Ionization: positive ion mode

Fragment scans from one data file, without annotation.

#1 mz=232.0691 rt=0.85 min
Ion m/z:
180.9840; 84.9602; 79.0218; 73.0846; 72.0814; 62.0191
Height:
18.57; 16.93; 27.86; 22.06; 100.00; 17.31

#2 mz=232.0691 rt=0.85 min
Ion m/z:
223.9442; 180.9845; 84.9600; 79.0219; 73.0845; 72.0814
Height:
24.60; 34.40; 22.90; 39.53; 27.66; 100.00

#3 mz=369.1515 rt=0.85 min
Ion m/z:
369.1515; 232.0691
Height:
86.33; 100.00

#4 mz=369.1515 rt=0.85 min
Ion m/z:
369.1514
Height:
100.00

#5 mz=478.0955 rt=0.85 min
Ion m/z:
478.0952; 370.0719; 294.9936; 280.0401; 191.9540
Height:
82.62; 100.00; 15.37; 19.14; 28.88

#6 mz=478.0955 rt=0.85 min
Ion m/z:
478.0953; 370.0700; 311.9964; 191.9541
Height:
60.99; 100.00; 20.24; 26.17

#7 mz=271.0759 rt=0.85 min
Ion m/z:
271.0760; 270.0796
Height:
100.00; 3.60

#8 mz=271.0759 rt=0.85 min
Ion m/z:
232.0690; 211.0724; 210.9657; 202.0674; 158.9966; 92.0270; 79.0218; 62.0192
Height:
100.00; 25.59; 18.09; 21.03; 23.66; 17.11; 59.57; 15.50

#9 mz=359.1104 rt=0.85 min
Ion m/z:
359.1104
Height:
100.00

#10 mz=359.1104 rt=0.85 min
Ion m/z:
359.1076; 126.0553; 84.0448
Height:
100.00; 45.92; 33.67

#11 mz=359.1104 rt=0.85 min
Ion m/z:
152.0706; 110.0599; 92.0261
Height:
91.26; 100.00; 74.80

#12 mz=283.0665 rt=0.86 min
Ion m/z:
253.0645; 244.0595; 180.9839; 121.0284
Height:
26.22; 38.50; 10.89; 100.00
